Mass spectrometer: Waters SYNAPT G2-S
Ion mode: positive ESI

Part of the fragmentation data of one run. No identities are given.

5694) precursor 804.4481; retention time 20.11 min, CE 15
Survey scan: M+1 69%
# Mass|RA
804.446|999
787.419|250
225.116|236
133.077|229
785.856|193
121.063|188
583.463|152
665.348|144
788.435|142
683.356|121
775.975|120
106.071|118
798.148|118
270.146|113

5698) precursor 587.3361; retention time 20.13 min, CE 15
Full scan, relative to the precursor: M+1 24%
# Mass|RA
225.113|999
186.172|700
417.489|700
501.044|675
547.011|529
105.064|529
575.961|521
577.575|487
258.737|478
334.948|478
430.141|478
78.000|470
578.928|418
227.833|410

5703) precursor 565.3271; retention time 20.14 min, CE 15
# Mass|RA
106.990|999
105.066|932
263.054|715
168.212|663
410.121|612
366.812|603
457.484|594
405.932|586
302.311|577
293.776|568
326.883|560
444.330|517
251.197|500
458.553|474

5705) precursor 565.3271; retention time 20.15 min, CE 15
# Mass|RA
465.211|999
105.066|870
444.501|833
233.202|814
416.172|777
421.290|777
393.425|740
173.085|684
226.121|629
505.105|574
89.057|555
299.927|555
225.119|537
277.165|537

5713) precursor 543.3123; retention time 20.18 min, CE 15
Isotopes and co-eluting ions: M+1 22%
# Mass|RA
105.065|999
296.352|311
479.379|272
480.268|250
265.127|245
131.081|228
235.141|200
338.885|200
106.069|183
77.035|178
121.060|178
498.664|178
251.129|172
202.106|167

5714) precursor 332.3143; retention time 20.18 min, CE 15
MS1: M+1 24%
# Mass|RA
332.315|999
240.257|470
241.260|199
240.263|135
91.049|96
59.056|71
104.058|66
201.224|62
262.129|55
91.052|55
327.010|44
294.889|42
93.083|35
149.097|35

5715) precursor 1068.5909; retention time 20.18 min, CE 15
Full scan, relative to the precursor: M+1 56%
# Mass|RA
1068.593|999
1068.577|306
133.079|129
105.066|119
147.075|95
225.118|72
1051.572|63
89.056|60
951.646|43
843.443|43
147.070|41
1051.556|37
1052.567|34
161.109|29

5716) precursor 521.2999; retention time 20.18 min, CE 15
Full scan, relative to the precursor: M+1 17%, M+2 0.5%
# Mass|RA
105.066|999
87.039|466
149.090|328
225.118|168
147.075|160
148.078|142
121.058|117
159.981|104
93.065|86
146.046|86
265.854|86
405.293|86
106.068|78
348.257|78

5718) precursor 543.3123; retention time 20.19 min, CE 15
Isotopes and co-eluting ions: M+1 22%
# Mass|RA
105.065|999
121.060|469
403.208|409
496.256|371
194.063|356
107.045|318
251.129|257
299.163|257
237.112|220
75.052|204
106.072|195
217.250|189
147.075|182
107.071|180

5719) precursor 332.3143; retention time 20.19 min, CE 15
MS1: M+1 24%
# Mass|RA
332.314|999
240.255|496
91.050|301
241.260|93
300.102|59
213.228|32
58.978|27
227.017|26
178.008|23

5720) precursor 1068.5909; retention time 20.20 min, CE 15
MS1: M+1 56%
# Mass|RA
1068.591|999
105.065|108
147.074|99
133.080|90
89.055|79
225.117|77
1052.559|47
147.070|44
1051.577|43
87.040|38
251.130|35
958.531|33
781.029|32
73.063|28

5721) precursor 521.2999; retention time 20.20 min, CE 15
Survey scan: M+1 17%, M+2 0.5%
# Mass|RA
105.064|999
105.067|474
133.080|179
106.069|162
119.080|158
89.057|144
193.114|136
174.179|122
163.106|114
351.292|109
177.100|92
288.242|92
382.920|92
91.052|83

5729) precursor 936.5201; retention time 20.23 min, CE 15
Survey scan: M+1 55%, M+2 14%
# Mass|RA
936.519|999
105.065|117
225.117|112
89.056|105
147.071|78
373.198|77
133.081|76
129.063|64
269.137|56
131.080|46
919.491|45
920.490|40
121.060|30
652.171|29

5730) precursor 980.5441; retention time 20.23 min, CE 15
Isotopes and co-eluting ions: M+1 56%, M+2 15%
# Mass|RA
980.544|999
225.116|173
105.065|113
963.513|104
147.074|93
89.055|50
963.525|42
249.115|39
133.079|35
226.118|33
846.347|31
964.535|30
131.078|29
859.461|28

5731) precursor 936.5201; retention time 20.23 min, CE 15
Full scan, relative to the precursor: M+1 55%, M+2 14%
# Mass|RA
936.520|999
105.065|138
920.495|127
919.502|93
147.074|70
225.117|69
89.057|50
133.078|45
919.482|44
225.113|38
121.060|27
373.202|26
373.195|22
815.439|21

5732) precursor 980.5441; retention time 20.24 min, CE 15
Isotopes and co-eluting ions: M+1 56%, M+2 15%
# Mass|RA
980.544|999
225.116|126
963.521|108
105.065|84
373.198|69
964.514|64
147.076|44
374.199|42
87.041|34
133.077|33
249.118|26
964.536|24
177.106|23
375.202|20

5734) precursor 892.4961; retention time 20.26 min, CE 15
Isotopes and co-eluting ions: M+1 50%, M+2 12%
# Mass|RA
892.498|999
875.476|279
105.065|233
225.114|187
147.073|161
133.080|74
295.154|58
802.231|56
131.080|55
226.119|52
267.131|52
876.475|52
396.767|51
774.990|48

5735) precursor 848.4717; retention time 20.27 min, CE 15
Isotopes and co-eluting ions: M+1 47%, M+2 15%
# Mass|RA
848.473|999
105.065|203
225.116|131
832.442|98
833.451|87
831.458|85
769.239|79
133.080|76
548.286|59
226.118|54
830.808|51
373.207|50
507.968|50
348.905|48

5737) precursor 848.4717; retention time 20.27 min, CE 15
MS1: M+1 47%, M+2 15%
# Mass|RA
848.471|999
831.452|177
105.064|145
225.115|140
147.073|101
226.119|86
149.086|73
251.130|69
832.454|67
89.057|65
308.715|64
132.086|56
212.106|55
833.456|54

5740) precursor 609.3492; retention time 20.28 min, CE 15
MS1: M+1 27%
# Mass|RA
496.776|999
400.754|989
433.406|727
129.063|669
425.675|669
428.856|640
302.714|611
221.257|592
416.040|543
587.048|543
121.058|514
357.376|514
499.531|514
532.200|485

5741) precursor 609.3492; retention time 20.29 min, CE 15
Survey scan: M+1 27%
# Mass|RA
147.072|999
566.327|539
414.863|418
103.050|354
548.812|354
479.482|347
415.023|333
365.211|312
365.922|298
133.077|283
346.044|283
452.754|283
319.672|262
347.994|241

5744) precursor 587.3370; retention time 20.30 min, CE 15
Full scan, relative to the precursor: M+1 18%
# Mass|RA
105.065|999
494.117|641
357.302|419
322.655|376
225.122|342
381.729|318
552.525|318
148.077|309
147.075|304
319.295|289
278.318|280
533.162|275
335.718|270
295.752|246

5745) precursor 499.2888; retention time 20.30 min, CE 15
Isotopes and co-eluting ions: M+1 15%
# Mass|RA
105.065|999
249.119|341
225.119|190
147.072|157
301.152|150
396.298|150
464.488|144
481.273|120
115.049|114
119.078|113
150.096|104
177.818|104
195.065|104
493.577|97

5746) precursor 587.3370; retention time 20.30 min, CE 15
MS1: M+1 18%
# Mass|RA
566.093|999
105.066|893
147.074|644
580.323|592
578.839|539
196.114|513
511.345|486
529.959|460
451.179|447
359.792|434
79.051|421
225.119|368
299.761|368
89.056|342

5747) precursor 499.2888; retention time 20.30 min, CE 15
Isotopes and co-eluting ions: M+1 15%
# Mass|RA
105.065|999
372.245|394
133.083|334
147.072|329
339.903|269
497.016|263
89.055|215
447.843|179
87.039|173
275.258|167
411.329|161
157.057|155
149.087|149
374.199|137

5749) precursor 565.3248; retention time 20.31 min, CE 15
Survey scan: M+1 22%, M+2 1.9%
# Mass|RA
105.066|999
478.744|402
204.022|331
237.176|264
319.210|260
299.169|247
459.536|247
225.114|239
298.071|235
112.914|230
105.070|222
155.865|218
248.748|218
317.147|218

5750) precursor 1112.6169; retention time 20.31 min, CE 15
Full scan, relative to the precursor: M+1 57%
# Mass|RA
1112.617|999
147.074|104
105.066|83
1095.578|62
133.082|62
225.115|54
148.080|52
149.088|47
1096.599|45
175.089|44
177.103|41
659.203|39
946.584|36
324.014|35

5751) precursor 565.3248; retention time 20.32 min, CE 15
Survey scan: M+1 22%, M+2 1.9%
# Mass|RA
105.066|999
121.061|852
453.252|823
530.598|749
149.089|646
545.336|588
147.074|558
225.116|485
438.316|485
177.105|441
296.156|441
119.081|426
431.963|397
145.062|338

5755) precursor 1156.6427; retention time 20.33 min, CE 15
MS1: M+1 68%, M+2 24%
# Mass|RA
1156.641|999
980.539|139
1068.587|124
225.115|98
147.074|94
1113.613|81
89.056|78
881.358|73
521.888|72
750.799|70
1069.596|68
1112.629|64
887.187|54
920.878|48

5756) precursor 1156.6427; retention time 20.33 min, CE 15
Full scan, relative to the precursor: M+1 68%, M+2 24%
# Mass|RA
1156.641|999
105.065|79
133.080|70
1139.623|58
89.057|54
816.832|52
225.118|45
1140.609|44
147.074|38
793.733|37
278.147|32
373.196|32
863.549|31
656.956|31

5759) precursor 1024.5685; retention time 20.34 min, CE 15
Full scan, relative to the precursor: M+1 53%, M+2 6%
# Mass|RA
1024.569|999
105.066|117
980.538|72
89.056|55
147.073|51
225.116|50
1007.547|50
1008.544|49
614.991|28
327.159|26
300.286|25
587.771|23
981.552|22
149.089|22

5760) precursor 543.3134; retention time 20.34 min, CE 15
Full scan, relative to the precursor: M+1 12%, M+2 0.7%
# Mass|RA
105.065|999
72.068|764
106.070|319
147.072|277
320.689|206
222.093|197
452.384|197
132.045|193
89.059|176
148.076|176
191.097|176
442.963|168
239.101|160
295.153|151

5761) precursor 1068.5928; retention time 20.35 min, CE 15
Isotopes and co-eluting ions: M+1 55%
# Mass|RA
1068.593|999
147.074|99
225.120|88
89.057|60
121.058|52
133.081|49
105.066|48
1051.571|48
225.113|40
251.127|35
1052.585|33
854.473|31
269.139|29
177.101|28

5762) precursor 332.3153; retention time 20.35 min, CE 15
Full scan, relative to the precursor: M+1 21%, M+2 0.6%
# Mass|RA
240.257|999
332.310|685
332.318|553
91.049|253
240.249|145
242.270|137
241.255|125
104.059|77
283.217|60
59.979|37

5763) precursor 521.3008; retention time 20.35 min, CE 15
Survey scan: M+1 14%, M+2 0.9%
# Mass|RA
105.064|999
148.083|361
133.080|231
93.067|191
147.072|175
133.090|162
391.406|150
508.113|150
508.507|146
124.074|106
121.058|89
279.144|89
413.226|89
178.066|85

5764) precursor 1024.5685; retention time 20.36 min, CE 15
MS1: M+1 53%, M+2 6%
# Mass|RA
1024.569|999
105.065|122
147.073|114
225.116|98
133.079|69
1008.543|65
89.056|60
373.193|54
1007.537|46
91.051|34
226.118|34
87.039|34
1007.558|31
971.776|25

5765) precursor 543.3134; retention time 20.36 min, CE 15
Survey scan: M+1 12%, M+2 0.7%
# Mass|RA
105.066|999
105.070|228
543.309|218
177.104|168
223.101|127
149.088|127
117.066|123
89.057|114
208.084|114
251.136|105
131.080|95
77.035|86
132.048|82
121.061|82

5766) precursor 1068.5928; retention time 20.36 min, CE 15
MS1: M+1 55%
# Mass|RA
1068.592|999
105.065|130
147.073|87
225.116|70
1051.567|65
1052.562|45
373.199|22
749.764|20
942.017|20
226.123|19
87.041|18
133.079|18
357.195|18
935.932|18

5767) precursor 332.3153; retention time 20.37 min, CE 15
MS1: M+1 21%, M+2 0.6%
# Mass|RA
240.257|999
332.317|858
91.051|342
241.261|104
106.080|57
92.052|55
119.074|45
212.230|45
215.120|45
188.018|32

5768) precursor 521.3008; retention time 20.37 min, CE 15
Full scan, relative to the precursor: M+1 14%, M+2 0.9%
# Mass|RA
105.065|999
133.080|796
223.098|439
147.075|426
225.114|408
131.081|323
106.066|299
381.151|256
181.094|207
82.066|189
281.038|189
237.117|177
250.118|171
279.337|152

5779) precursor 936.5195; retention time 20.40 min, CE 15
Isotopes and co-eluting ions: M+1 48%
# Mass|RA
936.518|999
919.487|146
225.118|124
147.073|121
105.065|106
373.199|66
149.089|58
89.056|40
920.519|33
920.500|28
788.744|28
133.081|23
211.104|21
252.135|20

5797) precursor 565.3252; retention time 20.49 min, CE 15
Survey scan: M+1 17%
# Mass|RA
105.066|999
142.048|503
121.059|440
279.926|440
258.858|419
483.102|363
338.981|356
218.046|349
327.120|328
134.090|320
324.107|314
175.090|307
180.899|300
364.314|293

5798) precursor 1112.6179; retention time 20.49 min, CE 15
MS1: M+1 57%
# Mass|RA
1112.619|999
147.075|98
373.201|88
225.116|80
133.079|61
89.057|52
105.061|51
406.080|42
1006.689|38
805.700|36
423.202|34
519.473|34
261.113|28
145.058|25

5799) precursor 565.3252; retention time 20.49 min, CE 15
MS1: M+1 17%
# Mass|RA
150.133|999
298.179|987
527.379|903
79.051|709
105.066|590
288.219|578
495.332|541
360.381|530
237.277|481
311.281|445
451.318|409
207.110|397
225.119|397
124.078|313

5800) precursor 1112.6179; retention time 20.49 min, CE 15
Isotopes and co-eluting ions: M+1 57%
# Mass|RA
1112.614|999
225.116|68
1096.595|67
450.691|58
373.198|56
89.056|50
423.492|48
105.064|46
712.042|42
147.076|42
408.751|35
941.078|35
131.080|35
782.163|32

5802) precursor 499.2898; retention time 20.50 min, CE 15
# Mass|RA
105.066|999
121.059|729
463.396|584
347.780|565
131.006|434
329.087|434
449.310|415
77.034|376
337.316|371
225.117|339
383.054|339
450.753|320
141.993|302
181.817|302

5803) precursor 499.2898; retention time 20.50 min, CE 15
# Mass|RA
105.065|999
431.481|589
225.115|322
362.715|256
460.517|219
227.117|168
247.196|165
133.077|157
96.903|146
495.835|139
396.822|128
106.068|110
235.097|110
316.136|110

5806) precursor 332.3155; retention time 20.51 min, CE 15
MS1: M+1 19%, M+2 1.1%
# Mass|RA
332.315|999
241.261|584
240.254|494
240.259|464
91.050|298
240.265|119
119.078|107
180.113|101
328.810|96
136.087|63
240.286|61
189.146|54
160.038|52
297.033|45

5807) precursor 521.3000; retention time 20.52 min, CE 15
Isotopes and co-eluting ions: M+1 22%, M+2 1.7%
# Mass|RA
147.815|999
183.089|845
408.440|794
503.240|743
147.073|730
382.213|653
89.057|551
404.249|512
415.860|474
510.047|448
225.121|423
142.029|384
113.057|359
263.829|346

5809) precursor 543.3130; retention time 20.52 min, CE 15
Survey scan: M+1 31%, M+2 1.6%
# Mass|RA
325.154|999
106.070|931
437.718|577
380.266|551
105.062|522
73.027|487
179.058|474
147.073|461
373.200|423
291.216|397
378.891|384
109.896|384
464.361|359
91.059|295

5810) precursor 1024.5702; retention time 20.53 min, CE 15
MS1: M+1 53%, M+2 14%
# Mass|RA
1024.571|999
225.117|98
105.065|96
1007.534|67
89.056|65
147.075|62
133.079|61
1008.553|52
373.197|51
121.058|32
873.185|26
311.200|20
725.244|19
632.769|18

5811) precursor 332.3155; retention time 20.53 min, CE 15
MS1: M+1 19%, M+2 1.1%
# Mass|RA
332.312|999
240.255|404
91.052|120
91.049|101
119.080|65
65.036|46
241.253|30
117.064|29
92.053|27
241.269|26
242.268|26
241.259|25
266.992|25
240.936|23

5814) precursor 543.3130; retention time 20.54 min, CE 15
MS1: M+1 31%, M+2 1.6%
# Mass|RA
105.066|999
103.050|682
225.116|638
122.061|516
129.065|481
87.040|463
121.058|384
462.370|227
265.148|184
191.101|157
223.103|148
79.049|145
131.078|131

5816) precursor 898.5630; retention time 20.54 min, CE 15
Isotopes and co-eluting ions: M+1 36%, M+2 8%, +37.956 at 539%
# Mass|RA
898.565|999
892.504|242
247.193|234
431.015|165
881.529|138
303.001|89
355.437|89
89.056|87
408.968|82
560.652|74
118.876|73
91.051|72
849.473|72
619.540|71

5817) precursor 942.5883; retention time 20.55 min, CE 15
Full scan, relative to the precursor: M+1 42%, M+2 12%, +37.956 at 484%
# Mass|RA
942.586|999
925.569|156
694.428|77
293.222|75
247.192|71
868.482|67
322.016|60
926.565|59
291.215|56
925.556|55
85.097|54
611.132|52
608.921|48
803.891|47

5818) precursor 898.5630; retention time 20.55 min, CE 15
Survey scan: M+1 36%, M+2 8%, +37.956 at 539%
# Mass|RA
898.563|999
247.192|242
87.040|173
882.539|122
133.079|86
881.530|80
825.155|71
89.056|70
437.355|64
553.461|63
508.914|62
881.550|60
291.219|58
149.089|55

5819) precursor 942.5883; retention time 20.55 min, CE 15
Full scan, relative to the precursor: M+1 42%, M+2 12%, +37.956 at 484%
# Mass|RA
942.589|999
291.217|82
925.575|81
147.074|74
501.591|59
93.066|45
89.055|42
430.281|38
247.189|37
844.312|35
817.110|34
888.544|34
909.980|31
105.063|31

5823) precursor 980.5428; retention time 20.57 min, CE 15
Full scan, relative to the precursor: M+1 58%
# Mass|RA
980.542|999
225.116|90
963.516|82
105.065|76
373.198|50
964.519|49
89.056|34
147.069|33
131.080|26
251.130|25
147.075|24
723.594|23
226.119|23
87.040|22

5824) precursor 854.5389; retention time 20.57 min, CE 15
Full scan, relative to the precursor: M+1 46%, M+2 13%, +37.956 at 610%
# Mass|RA
854.541|999
291.217|748
760.949|701
89.055|519
837.509|405
839.502|256
503.574|251
801.157|246
707.459|238
837.526|222
598.884|216
133.082|207
177.102|203
127.044|195

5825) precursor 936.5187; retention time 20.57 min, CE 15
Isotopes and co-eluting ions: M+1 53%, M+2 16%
# Mass|RA
936.521|999
225.116|193
105.065|126
919.500|95
89.056|85
373.199|81
133.080|53
147.074|50
920.500|46
177.103|36
91.050|32
149.088|30
131.082|29
374.196|28
